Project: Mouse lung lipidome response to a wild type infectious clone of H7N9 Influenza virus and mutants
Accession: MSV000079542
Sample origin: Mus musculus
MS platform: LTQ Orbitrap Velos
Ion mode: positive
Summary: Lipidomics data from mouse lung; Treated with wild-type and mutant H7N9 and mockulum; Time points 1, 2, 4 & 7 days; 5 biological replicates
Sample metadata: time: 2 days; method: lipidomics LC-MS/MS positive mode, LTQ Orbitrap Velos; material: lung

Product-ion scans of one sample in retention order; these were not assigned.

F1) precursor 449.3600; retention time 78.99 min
[86.067,12.9];[99.108,27.3];[141.070,76.9];[142.100,68.9];[143.181,16.4];[289.142,42.3];[290.204,93.8];[291.184,100.0];[307.222,13.0];[308.228,27.5];[309.181,29.4];[389.398,10.9];[431.405,81.2];[432.451,11.9]

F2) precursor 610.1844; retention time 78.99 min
[100.112,9.5];[149.045,45.7];[167.056,8.9];[221.084,62.4];[239.095,26.9];[266.999,15.2];[281.051,31.9];[283.263,22.0];[285.010,100.0];[299.062,41.7];[344.977,11.6];[355.070,89.1];[400.986,26.4];[418.995,15.6]

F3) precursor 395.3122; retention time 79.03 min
[109.054,9.1];[123.085,9.4];[137.087,7.7];[139.102,5.1];[151.131,9.3];[179.188,5.8];[307.255,5.1];[335.195,21.9];[337.224,7.9];[349.313,11.3];[351.341,5.9];[359.376,22.9];[377.284,100.0];[378.297,12.4]

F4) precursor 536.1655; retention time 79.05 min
[100.112,7.9];[149.045,57.2];[167.055,11.1];[221.084,12.5];[223.064,11.0];[281.051,77.4];[299.062,100.0];[326.966,6.0];[341.018,9.6];[344.977,22.1];[359.029,13.5];[415.037,44.4];[417.857,10.8];[476.870,8.8]

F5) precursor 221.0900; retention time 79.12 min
[90.952,0.8];[102.953,1.2];[104.968,3.6];[116.968,2.5];[118.984,32.5];[132.999,2.2];[136.994,0.9];[160.927,1.4];[161.031,29.0];[179.041,8.9];[221.088,100.0]

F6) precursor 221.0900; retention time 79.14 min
[59.068,6.8];[123.056,7.8];[124.106,6.1];[133.012,7.1];[137.140,22.2];[161.027,36.4];[163.055,31.2];[165.011,16.8];[175.123,12.0];[178.127,8.1];[179.114,14.8];[193.136,11.9];[203.095,100.0];[204.115,7.8]

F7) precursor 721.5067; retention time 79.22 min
[184.084,31.9];[531.331,7.7];[537.622,9.7];[547.332,10.6];[551.429,9.5];[559.416,12.7];[636.427,8.5];[661.615,60.4];[662.542,7.7];[663.685,14.3];[665.473,8.0];[685.567,17.7];[703.525,100.0];[704.666,23.7]

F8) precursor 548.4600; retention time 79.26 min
[306.177,13.3];[418.368,14.3];[448.377,22.2];[449.325,47.9];[460.492,12.4];[475.473,22.9];[488.369,26.2];[489.519,14.4];[490.598,34.6];[503.530,12.9];[513.362,10.9];[529.773,19.0];[530.450,100.0];[531.365,68.5]

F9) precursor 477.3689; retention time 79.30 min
[123.114,5.4];[151.177,6.5];[255.080,6.7];[319.228,5.3];[403.436,6.9];[417.375,17.2];[419.359,14.7];[420.274,5.4];[421.269,6.6];[431.434,8.5];[441.509,12.8];[459.347,100.0];[460.331,23.9];[469.078,8.9]

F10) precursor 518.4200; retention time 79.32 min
[388.317,16.5];[419.371,73.0];[455.315,10.8];[458.413,20.4];[459.235,13.7];[460.339,18.4];[461.311,15.0];[473.369,32.4];[474.383,15.3];[482.528,12.9];[483.454,21.7];[499.501,12.7];[500.406,100.0];[501.379,79.9]

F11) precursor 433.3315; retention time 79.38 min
[85.115,31.6];[127.052,57.3];[141.063,65.9];[148.982,21.1];[210.914,6.7];[275.052,100.0];[288.332,7.7];[289.153,80.2];[293.097,28.4];[307.135,19.8];[319.008,7.5];[320.910,50.1];[322.874,37.9];[415.341,19.3]

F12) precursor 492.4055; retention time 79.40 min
[433.316,3.0];[447.339,12.9];[448.312,100.0];[475.358,16.3];[476.366,2.3]

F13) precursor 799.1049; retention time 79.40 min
[100.112,11.1];[146.982,20.2];[172.880,4.0];[184.073,100.0];[185.078,6.6];[253.760,4.4];[283.815,3.8];[314.925,4.8];[427.060,5.1];[428.948,3.8];[429.066,18.4];[449.793,4.0];[677.753,4.2];[739.567,10.1]

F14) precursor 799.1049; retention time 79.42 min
[183.941,32.8];[429.020,8.0];[605.302,14.2];[637.592,6.7];[657.691,13.0];[697.293,9.0];[737.945,9.9];[739.478,100.0];[740.673,47.7];[755.666,12.7];[756.710,7.2];[763.755,6.9];[780.634,35.7];[781.713,78.6]

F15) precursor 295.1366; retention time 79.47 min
[123.052,8.7];[149.142,8.7];[159.129,5.9];[179.155,6.0];[183.080,5.9];[207.073,5.8];[219.108,5.6];[235.005,13.5];[237.023,100.0];[249.209,8.4];[253.129,10.9];[259.129,16.1];[277.168,88.8];[278.137,15.1]

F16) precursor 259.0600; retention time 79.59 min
[149.046,6.0];[175.038,5.9];[183.124,7.3];[185.120,11.6];[199.014,22.3];[201.137,14.3];[203.089,7.8];[211.022,8.2];[217.007,26.5];[218.232,7.2];[225.052,6.2];[227.074,7.2];[241.102,100.0];[242.059,29.3]

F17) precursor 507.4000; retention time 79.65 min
[377.377,3.3];[419.429,4.5];[433.331,6.6];[447.347,17.2];[448.376,14.8];[449.424,12.6];[450.179,12.5];[461.507,11.1];[462.356,100.0];[463.241,5.0];[471.428,13.8];[477.298,3.6];[489.423,81.9];[490.327,12.0]

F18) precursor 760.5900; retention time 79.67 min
[183.965,100.0];[281.017,9.6];[282.014,4.8];[283.041,6.5];[429.111,4.8];[430.108,3.8];[431.002,7.3];[502.924,5.6];[504.189,7.4];[505.164,17.1];[619.673,4.9];[741.764,4.2];[742.689,23.7];[743.715,14.4]

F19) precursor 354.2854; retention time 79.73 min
[103.051,100.0];[175.085,68.3];[336.381,7.7];[337.229,33.1]

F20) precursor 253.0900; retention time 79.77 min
[100.116,2.5];[123.133,3.2];[151.108,2.4];[168.955,5.7];[177.108,2.9];[179.118,3.3];[193.057,14.0];[195.015,17.8];[197.084,5.1];[207.129,5.6];[210.973,100.0];[217.173,12.8];[235.163,56.9];[236.069,3.1]

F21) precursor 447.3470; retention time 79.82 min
[85.120,18.0];[99.020,16.1];[141.048,63.5];[148.934,6.5];[289.047,100.0];[307.163,32.6]

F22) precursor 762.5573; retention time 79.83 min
[100.112,82.8];[125.000,2.4];[184.074,100.0];[185.077,3.5];[495.267,7.1];[551.329,12.4];[607.392,8.9];[663.455,2.6]

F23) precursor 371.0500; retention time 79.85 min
[106.086,2.2];[116.968,14.7];[118.984,2.2];[159.015,2.4];[192.898,2.5];[195.036,100.0];[268.950,8.5];[310.997,10.2];[329.008,11.0];[353.044,4.2];[371.055,5.4]

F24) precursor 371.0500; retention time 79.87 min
[128.964,23.0];[146.987,19.6];[195.001,20.5];[241.116,23.2];[259.113,82.7];[268.227,9.9];[295.049,10.8];[311.073,14.5];[312.910,6.2];[328.987,100.0];[352.295,14.2];[353.164,42.6];[354.212,10.1];[355.052,39.0]

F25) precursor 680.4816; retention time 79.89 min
[487.070,3.0];[537.450,3.6];[568.495,3.8];[606.447,4.1];[620.508,6.6];[622.514,5.8];[623.433,3.9];[624.429,20.0];[626.937,6.4];[635.582,3.2];[644.727,7.0];[645.616,6.2];[662.440,100.0];[663.507,30.9]

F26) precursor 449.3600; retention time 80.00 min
[85.076,23.4];[99.132,18.2];[141.078,79.6];[142.075,52.9];[143.153,15.7];[289.154,44.1];[290.151,93.7];[291.127,100.0];[308.268,21.4];[309.257,34.0];[389.354,16.2];[430.762,10.2];[431.424,64.4];[433.072,9.7]

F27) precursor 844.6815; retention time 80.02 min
[183.963,100.0];[184.921,5.4];[659.615,4.3];[703.712,2.4];[770.673,2.2];[784.914,4.1];[808.657,3.1];[809.718,3.0];[826.641,26.6];[827.714,6.6]

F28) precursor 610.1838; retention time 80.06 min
[100.112,4.9];[149.045,15.1];[221.085,25.0];[239.095,13.4];[267.000,4.6];[281.052,14.1];[283.264,8.1];[285.010,28.5];[299.062,20.9];[344.976,4.4];[355.070,100.0];[400.985,11.3];[415.037,8.5];[418.996,6.7]

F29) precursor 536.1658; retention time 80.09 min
[100.112,8.3];[149.045,53.2];[167.055,13.6];[221.085,13.3];[223.064,9.7];[281.052,78.6];[299.062,100.0];[326.966,5.9];[341.018,9.9];[344.977,23.2];[359.029,14.7];[415.037,43.6];[417.857,9.2];[476.871,9.4]

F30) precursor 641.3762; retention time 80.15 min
[195.050,36.4];[312.288,13.2];[397.175,10.7];[563.577,10.7];[565.497,11.1];[567.321,15.8];[581.451,25.7];[583.388,41.2];[595.277,13.1];[605.544,18.4];[606.528,16.1];[622.696,40.2];[623.488,100.0];[624.416,40.6]

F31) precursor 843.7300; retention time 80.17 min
[183.976,100.0];[427.243,2.3];[465.409,2.3];[601.577,2.7];[658.680,2.6];[755.740,2.3];[758.597,4.8];[769.545,3.0];[783.712,12.3];[785.739,2.8];[799.873,2.3];[801.683,2.3];[825.733,53.9];[826.779,8.1]

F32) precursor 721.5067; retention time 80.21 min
[98.907,3.3];[100.113,4.3];[160.992,3.5];[173.133,2.7];[184.073,100.0];[185.077,11.1];[259.887,2.9];[542.623,3.4];[662.131,3.3]

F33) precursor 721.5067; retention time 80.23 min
[184.051,34.4];[325.217,7.9];[517.440,10.9];[547.670,8.8];[575.536,9.6];[591.421,17.2];[623.537,8.9];[633.665,15.1];[661.551,65.3];[663.667,8.4];[685.712,10.4];[702.713,13.5];[703.668,100.0];[704.640,17.4]

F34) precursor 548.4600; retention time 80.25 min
[95.087,4.4];[98.978,2.8];[100.112,100.0];[101.115,13.5];[105.879,2.9];[121.102,3.3];[169.087,3.8];[183.095,2.9];[302.890,3.0];[305.138,5.9];[306.139,4.4];[332.362,3.7];[448.319,2.9];[463.162,3.1]

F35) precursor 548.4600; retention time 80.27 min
[305.271,11.7];[306.237,10.3];[417.454,9.2];[418.435,9.0];[448.449,16.7];[449.404,47.6];[487.733,8.6];[488.475,12.3];[490.558,10.1];[504.451,8.1];[513.429,9.7];[530.443,100.0];[531.483,45.0];[539.575,8.9]

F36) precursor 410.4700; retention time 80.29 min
[123.047,7.2];[216.965,70.0];[251.172,6.7];[311.074,13.7];[323.271,8.1];[350.312,19.7];[351.291,14.6];[364.249,11.2];[365.367,7.4];[368.194,6.5];[369.257,14.1];[375.277,7.0];[392.321,100.0];[393.266,45.8]

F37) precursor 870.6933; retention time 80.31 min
[183.978,100.0];[597.513,6.0];[599.559,9.4];[785.727,6.6];[796.719,4.2];[801.223,4.3];[810.866,7.4];[812.818,13.5];[825.054,6.1];[826.829,4.6];[834.828,5.3];[851.900,5.1];[852.816,37.4];[853.768,28.0]

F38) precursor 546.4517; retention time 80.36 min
[447.328,100.0];[486.567,3.3];[510.315,2.0];[528.497,12.2];[529.346,15.2]

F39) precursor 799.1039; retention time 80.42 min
[184.108,25.1];[429.027,12.7];[616.771,8.1];[657.651,14.7];[711.620,9.8];[738.707,12.0];[739.589,100.0];[740.682,38.7];[741.611,21.6];[755.652,18.7];[756.787,13.8];[763.561,8.2];[780.793,47.9];[781.792,73.1]

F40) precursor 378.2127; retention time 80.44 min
[99.069,21.3];[111.054,11.1];[115.053,14.9];[123.026,28.1];[248.177,16.2];[315.218,14.6];[318.235,18.9];[319.211,16.0];[320.224,12.8];[342.350,12.3];[343.190,15.2];[359.434,17.5];[360.369,100.0];[361.201,75.7]

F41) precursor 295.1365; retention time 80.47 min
[123.055,6.8];[149.112,5.1];[151.137,3.8];[163.178,3.6];[179.060,6.3];[207.097,3.7];[235.163,10.5];[237.018,92.4];[249.202,5.2];[253.161,5.0];[259.181,14.8];[267.217,3.9];[277.165,100.0];[278.128,6.5]

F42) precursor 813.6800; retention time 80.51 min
[184.014,100.0];[628.592,14.2];[753.736,5.1];[754.669,3.9];[755.806,2.8];[794.991,2.8];[795.748,33.6];[796.728,3.2]

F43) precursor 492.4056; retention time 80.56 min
[433.376,6.5];[435.311,2.9];[447.343,12.1];[448.375,100.0];[449.400,2.1];[457.397,2.8];[475.394,20.1];[476.323,2.8]

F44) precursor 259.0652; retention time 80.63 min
[115.154,7.8];[139.063,7.5];[157.150,13.3];[165.063,10.1];[171.107,13.3];[175.122,23.4];[199.194,63.5];[201.159,23.9];[213.181,15.1];[215.183,9.0];[217.198,62.4];[231.264,31.3];[241.162,100.0];[242.106,44.4]

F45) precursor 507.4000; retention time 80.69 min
[377.188,5.7];[407.310,5.0];[419.345,8.3];[433.374,7.5];[443.438,3.7];[447.350,14.0];[448.340,11.9];[449.694,27.0];[461.478,17.4];[462.350,95.3];[471.522,8.4];[477.379,4.3];[489.358,100.0];[490.318,19.8]

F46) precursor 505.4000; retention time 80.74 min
[281.123,7.6];[375.100,9.0];[389.434,6.5];[417.390,8.2];[431.372,7.6];[445.395,14.4];[447.414,13.0];[448.394,7.3];[459.665,11.5];[460.326,8.3];[470.414,6.6];[487.368,100.0];[488.267,22.1];[489.331,6.1]

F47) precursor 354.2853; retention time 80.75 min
[103.081,100.0];[175.065,68.9];[337.258,29.4]

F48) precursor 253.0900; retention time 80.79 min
[123.013,3.4];[151.152,4.6];[169.011,10.3];[175.080,3.0];[179.058,3.8];[181.067,3.0];[193.020,14.6];[195.061,23.9];[197.168,5.5];[207.104,5.3];[210.977,100.0];[217.201,12.0];[225.285,2.9];[235.158,58.3]

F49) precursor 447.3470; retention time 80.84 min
[99.102,14.7];[141.087,69.3];[148.964,5.0];[289.088,100.0];[307.163,34.0];[431.035,2.1]

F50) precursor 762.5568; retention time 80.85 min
[100.112,95.5];[125.000,2.3];[184.074,100.0];[185.077,3.2];[495.267,7.3];[551.329,12.7];[607.392,10.4];[663.452,2.3]

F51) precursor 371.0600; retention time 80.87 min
[116.968,14.1];[159.015,2.8];[192.897,2.3];[195.036,100.0];[268.950,7.6];[310.997,10.1];[329.008,11.3];[353.044,4.3];[371.055,5.1]

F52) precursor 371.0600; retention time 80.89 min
[111.068,5.9];[128.976,23.8];[147.007,22.1];[194.985,22.5];[241.126,27.8];[259.163,79.2];[295.030,13.1];[311.141,14.6];[313.099,6.7];[328.977,100.0];[352.320,9.8];[353.189,44.9];[354.355,9.8];[355.097,37.9]

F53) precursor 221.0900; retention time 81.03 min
[90.953,2.6];[102.953,4.7];[104.968,11.9];[116.968,8.3];[118.984,100.0];[133.000,5.9];[136.994,2.2];[160.927,3.4];[161.031,55.1];[179.042,20.1];[221.088,95.2]

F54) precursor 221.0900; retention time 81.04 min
[109.107,7.2];[121.100,6.4];[136.897,10.5];[147.126,8.8];[151.090,10.4];[161.104,34.6];[163.115,15.3];[165.065,17.0];[175.021,21.7];[177.089,6.1];[179.120,33.6];[193.146,8.5];[203.088,100.0];[204.189,7.5]

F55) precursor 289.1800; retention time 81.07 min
[106.096,53.1];[107.126,11.9];[109.023,13.9];[121.113,7.6];[123.053,8.1];[163.140,20.6];[228.210,15.9];[228.984,48.3];[230.084,17.0];[243.189,14.9];[247.116,12.7];[253.194,8.3];[271.140,100.0];[272.107,30.1]

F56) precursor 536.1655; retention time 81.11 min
[100.112,6.5];[149.045,54.8];[167.056,12.7];[221.085,13.1];[223.064,11.0];[281.052,78.3];[299.062,100.0];[326.966,6.5];[341.018,10.2];[344.977,22.4];[359.029,16.2];[415.037,47.0];[417.858,10.5];[476.871,9.1]

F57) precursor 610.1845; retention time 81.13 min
[100.112,4.8];[149.045,16.2];[221.084,26.8];[239.095,13.1];[266.999,4.8];[281.051,14.0];[283.264,9.1];[285.010,29.1];[299.062,18.4];[344.977,4.4];[355.070,100.0];[400.985,11.3];[415.037,9.4];[418.996,6.8]

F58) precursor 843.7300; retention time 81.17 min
[184.038,100.0];[185.016,4.6];[393.119,5.1];[658.883,3.3];[711.592,3.8];[739.626,3.3];[769.754,2.8];[783.722,8.5];[784.814,6.9];[785.750,3.8];[808.107,3.8];[811.791,3.8];[825.819,74.9];[826.831,8.0]

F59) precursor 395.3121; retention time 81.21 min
[109.107,7.7];[111.102,8.5];[123.084,10.7];[151.146,12.0];[193.155,9.3];[233.181,8.1];[307.252,7.1];[335.181,17.5];[337.220,8.2];[349.295,7.9];[359.299,27.4];[377.257,100.0];[378.219,15.0];[395.318,15.5]

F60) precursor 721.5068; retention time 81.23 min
[100.112,8.5];[100.987,2.7];[114.888,2.8];[156.972,2.7];[184.073,100.0];[185.077,12.2];[197.082,2.7];[427.468,2.8];[435.741,3.1];[511.794,3.1];[653.255,2.9];[715.250,3.0]
